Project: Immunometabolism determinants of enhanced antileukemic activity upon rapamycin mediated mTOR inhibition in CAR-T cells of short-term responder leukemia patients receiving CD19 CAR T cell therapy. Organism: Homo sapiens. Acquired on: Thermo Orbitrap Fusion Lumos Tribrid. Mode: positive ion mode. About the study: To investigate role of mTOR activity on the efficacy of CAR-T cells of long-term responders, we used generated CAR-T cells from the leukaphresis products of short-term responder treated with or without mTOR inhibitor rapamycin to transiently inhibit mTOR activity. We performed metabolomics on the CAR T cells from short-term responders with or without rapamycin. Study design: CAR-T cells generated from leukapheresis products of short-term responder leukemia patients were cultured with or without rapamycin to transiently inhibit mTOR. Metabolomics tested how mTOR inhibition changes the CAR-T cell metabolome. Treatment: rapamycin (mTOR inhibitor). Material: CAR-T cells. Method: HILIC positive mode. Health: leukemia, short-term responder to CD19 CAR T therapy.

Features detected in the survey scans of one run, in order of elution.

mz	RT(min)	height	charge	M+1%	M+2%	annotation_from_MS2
375.3106	1.17	2.0e6	-	-	-
369.2634	1.17	2.0e6	-	-	-
133.0648	1.17	1.7e6	-	-	-
387.1931	1.18	7.8e7	1	21	3
284.2069	1.18	1.6e7	1	12	-
102.1277	1.18	1.5e7	-	-	-	C6H16N+
404.2200	1.18	7.7e6	-	-	-
442.3374	1.18	7.5e6	1	23	-
331.1306	1.18	4.8e6	-	-	-
474.4152	1.18	4.1e6	-	-	-
556.4417	1.18	4.0e6	1	35	-
445.2466	1.18	3.2e6	-	-	-
600.4684	1.18	2.9e6	-	-	-
484.3843	1.18	2.5e6	-	-	-
384.2957	1.18	2.2e6	-	-	-
570.4572	1.18	2.1e6	-	-	-
415.3420	1.19	5.9e6	1	25	-
794.6054	1.19	4.3e6	1	44	-
450.3790	1.19	4.0e6	1	27	-
446.3841	1.19	2.1e6	-	-	-
786.6001	1.20	3.9e7	1	52	-	PC 36:2, C44H84NO8P [M+H]+
788.6145	1.20	2.6e7	1	46	11	PC 36:1, C44H86NO8P [M+H]+
810.5996	1.20	2.3e7	1	51	-	C44H86NNaO8P+
782.5690	1.20	1.8e7	1	52	-
808.5846	1.20	1.5e7	1	53	-
784.5836	1.20	1.3e7	1	46	-
550.6285	1.20	1.1e7	1	40	-
746.6059	1.20	1.1e7	1	46	21
768.5901	1.20	5.9e6	1	46	30
814.6303	1.20	5.5e6	1	51	25	PC 38:2, C46H88NO8P [M+H]+
836.6147	1.20	4.7e6	1	62	-
834.6000	1.20	4.5e6	1	58	-
806.5690	1.20	3.8e6	1	47	-
184.0734	1.20	3.7e6	-	-	-
796.6209	1.20	3.7e6	1	70	28
744.5905	1.20	2.8e6	1	43	-
838.6290	1.20	2.6e6	1	46	25
774.6366	1.20	2.4e6	1	39	-
832.5846	1.20	2.4e6	1	71	-
522.5971	1.20	2.3e6	1	32	-
766.5744	1.20	2.3e6	1	38	-
796.5828	1.20	2.1e6	1	53	-
780.5525	1.20	1.8e6	1	32	-
760.5847	1.21	8.6e7	1	46	16	PC 34:1, C42H82NO8P [M+H]+
734.5690	1.21	2.8e7	1	47	11
732.5537	1.21	2.3e7	1	44	-
758.5692	1.21	1.5e7	1	45	-	PC 34:2, C42H80NO8P [M+H]+
724.5276	1.21	7.7e6	1	51	28	C41H74NO7P [M+H]+
768.5530	1.21	7.4e6	1	51	-
750.5425	1.21	7.1e6	1	50	-
752.5582	1.21	7.0e6	1	51	-
718.5747	1.21	6.6e6	1	51	-	PC O-32:1, C40H80NO7P [M+H]+
720.5898	1.21	6.6e6	1	48	13	PC O-32:0, C40H82NO7P [M+H]+
774.5995	1.21	3.8e6	1	49	-
748.5274	1.21	3.3e6	1	55	-
720.5530	1.21	2.8e6	1	52	-
778.5737	1.21	2.5e6	1	63	-
766.5370	1.21	2.5e6	-	-	-
692.5586	1.21	2.4e6	1	62	-	PC O-30:0, C38H78NO7P [M+H]+
794.5675	1.21	2.3e6	1	45	-
792.5528	1.21	2.3e6	1	50	-
772.5839	1.21	2.2e6	1	53	-
776.5585	1.21	2.2e6	1	63	-
84.5092	1.21	2.2e6	-	-	-
772.6211	1.21	1.9e6	1	54	-
577.5188	1.21	1.8e6	1	49	-
706.5381	1.22	9.8e6	1	41	11	C38H76NO8P [M+H]+
746.5686	1.22	7.3e6	1	57	29
744.5534	1.22	3.3e6	1	57	-
718.5378	1.22	2.3e6	-	-	-
702.5427	1.22	1.6e6	-	-	-
384.3837	1.23	2.4e6	1	32	-
75.0440	1.24	1.1e7	1	4	-
332.3313	1.24	2.5e6	1	23	-	C23H42N+
400.3786	1.25	2.2e6	1	25	-	C24H50NO3+
114.0913	1.27	3.7e6	-	-	-
256.2999	1.27	2.1e6	1	18	-
202.2165	1.28	4.3e6	1	15	-
813.6839	1.29	3.2e6	1	56	-	SM 42:2;O2, C47H93N2O6P [M+H]+
703.5747	1.30	1.8e7	1	44	21
130.1590	1.30	3.8e6	1	9	-
124.0869	1.30	2.4e6	-	-	-	C6H10N3+
815.6974	1.30	1.6e6	1	48	-
114.0913	1.31	6.2e6	1	6	-	C6H12NO+
125.1073	1.31	5.4e6	1	7	-	C7H13N2+
186.2217	1.31	4.8e6	1	13	-	C12H28N+
74.0964	1.31	3.9e6	-	-	-
181.0261	1.31	2.2e6	1	7	-
139.1230	1.31	1.6e6	1	12	-	C8H15N2+
102.1277	1.32	3.5e7	1	6	-
122.0964	1.32	1.8e6	-	-	-	C8H12N+
288.2900	1.33	1.7e6	1	18	-
136.0617	1.36	2.8e6	-	-	-	C5H6N5+
122.0964	1.36	2.7e6	-	-	-	C8H12N+
124.0869	1.37	2.8e6	-	-	-	C6H10N3+
122.0964	1.47	6.5e6	-	-	-	C8H12N+
122.0964	1.50	8.2e6	1	8	-	C8H12N+
121.9661	1.50	1.8e6	-	-	-
103.9553	1.51	1.8e6	-	-	-
136.0618	1.52	2.3e6	-	-	-	Adenine, C5H5N5 [M+H]+
83.0603	1.55	2.5e6	-	-	-
124.0869	1.56	3.1e6	1	7	-	C6H10N3+
338.3418	1.57	3.5e6	-	-	-	FA 22:1 amide, C22H43NO [M+H]+
144.9822	1.59	6.7e7	1	5	46
103.9554	1.59	1.9e6	-	-	-
252.0197	1.61	1.1e7	1	10	-
229.0038	1.61	2.1e6	-	-	-
759.5634	1.61	1.7e6	-	-	-
288.2536	1.62	4.0e6	1	17	-	Lauryl diethanolamide, C16H33NO3 [M+H]+
166.0975	1.63	1.9e6	1	11	-	C8H12N3O+
122.0964	1.64	1.8e7	1	8	-	C8H12N+
124.0869	1.65	2.1e6	-	-	-	C6H10N3+
114.0914	1.66	2.5e7	1	6	-
130.1590	1.66	1.7e6	-	-	-
123.0553	1.68	1.2e7	-	-	-	Nicotinamide, C6H6N2O [M+H]+
124.0869	1.69	2.4e6	-	-	-	C6H10N3+
103.1310	1.70	1.7e6	-	-	-
122.0964	1.73	4.0e6	-	-	-	C8H12N+
136.0618	1.74	2.5e6	-	-	-	C5H6N5+
79.0212	1.79	1.7e7	1	2	-
124.0869	1.81	2.1e6	-	-	-	C6H10N3+
195.1227	1.83	4.2e6	1	9	-
151.0965	1.85	4.1e6	1	7	-
226.1803	1.85	2.7e6	1	12	-	C13H24NO2+
244.1908	1.85	2.0e6	1	14	-	C13H26NO3+
103.1311	1.87	1.8e6	-	-	-
125.1072	1.88	6.3e6	1	9	-	C7H13N2+
210.9931	1.88	3.5e6	-	-	-
144.9822	1.89	4.7e7	-	-	-
146.9803	1.89	2.1e7	-	-	-
123.0553	1.90	1.4e8	1	0	-	Nicotinamide, C6H6N2O [M+H]+
124.0585	1.90	9.1e6	1	2	-
239.1491	1.92	2.5e6	1	9	-
136.0618	1.92	2.4e6	-	-	-	Adenine, C5H5N5 [M+H]+
124.0869	1.97	2.2e6	-	-	-	C6H10N3+
122.0965	1.98	4.6e6	-	-	-	C8H12N+
103.1310	1.98	2.3e6	-	-	-
812.6954	2.02	1.6e6	1	52	-	HexCer 42:1;O2, C48H93NO8 [M+H]+
810.6809	2.03	1.7e6	1	57	-	HexCer 42:2;O2, C48H91NO8 [M+H]+
125.1073	2.05	2.8e6	-	-	-	C7H13N2+
124.0869	2.09	2.4e6	-	-	-
344.2278	2.10	1.6e6	1	15	-	C14H30O8 [M+NH4]+
125.1073	2.13	3.0e6	-	-	-	C7H13N2+
146.9803	2.15	1.7e7	-	-	-
125.1073	2.20	3.3e6	-	-	-	C7H13N2+
130.1590	2.20	2.3e6	-	-	-
103.1310	2.20	2.2e6	-	-	-
124.0869	2.20	2.0e6	-	-	-
520.5086	2.20	1.9e6	1	41	7	C34H66NO2+
700.5716	2.21	3.5e6	1	45	-	HexCer 34:1;O2, C40H77NO8 [M+H]+
682.5611	2.21	1.8e6	1	44	11
124.0869	2.24	1.9e6	-	-	-
288.2899	2.28	1.8e6	1	20	-
122.0964	2.29	4.6e6	-	-	-	C8H12N+
103.1310	2.29	2.2e6	1	4	-
125.1073	2.30	3.1e6	-	-	-	C7H13N2+
124.0869	2.34	2.0e6	-	-	-
550.6283	2.36	3.4e6	1	43	9
103.1310	2.38	2.3e6	-	-	-
124.0869	2.42	2.1e6	-	-	-
103.1310	2.45	2.4e6	1	3	-
130.1590	2.46	2.5e6	-	-	-
124.0869	2.48	2.1e6	-	-	-
192.1594	2.61	1.9e7	1	10	-	Triisopropanolamine, C9H21NO3 [M+H]+
122.0964	2.61	4.6e6	-	-	-	C8H12N+
103.1312	2.63	2.2e6	-	-	-
136.0618	2.68	1.8e6	-	-	-	C5H6N5+
170.0812	2.71	2.6e6	-	-	-	pyridoxine, C8H11NO3 [M+H]+
124.0869	2.74	1.8e6	-	-	-
74.0965	2.78	4.0e6	-	-	-
208.1543	2.80	2.6e6	1	9	-	C9H22NO4+
124.0869	2.81	2.2e6	-	-	-
124.0869	2.87	2.2e6	-	-	-
605.5503	2.90	2.9e6	-	-	-	C39H74O5 [M+H-H2O]+
103.1310	2.90	2.6e6	-	-	-
577.5188	2.97	1.8e6	1	45	13	C37H69O4+
122.0964	3.03	4.9e6	-	-	-	C8H12N+
103.1310	3.10	2.8e6	-	-	-
124.0869	3.10	2.3e6	-	-	-
121.9661	3.11	1.7e6	-	-	-
124.0869	3.24	2.2e6	-	-	-
124.0869	3.34	2.5e6	-	-	-
102.1277	3.36	4.1e7	1	7	-	C6H16N+
760.5840	3.39	1.8e6	-	-	-	PC 34:1, C42H82NO8P [M+H]+
121.9661	3.41	1.7e6	-	-	-
103.1310	3.42	2.9e6	-	-	-
74.0964	3.60	5.8e6	-	-	-
102.1277	3.63	4.5e7	-	-	-	C6H16N+
125.1073	3.63	3.1e6	-	-	-	C7H13N2+
125.1073	3.67	2.8e6	-	-	-	C7H13N2+
103.1310	3.70	2.9e6	-	-	-
103.1310	3.74	2.9e6	-	-	-
124.0869	3.80	2.3e6	-	-	-
103.1309	3.83	2.9e6	-	-	-
125.1073	3.89	3.0e6	-	-	-	C7H13N2+
102.1277	3.90	4.4e7	1	6	-	C6H16N+
124.0869	3.90	2.2e6	-	-	-
103.1310	3.95	2.9e6	-	-	-
124.0869	3.97	2.1e6	-	-	-
103.1310	4.01	3.0e6	-	-	-
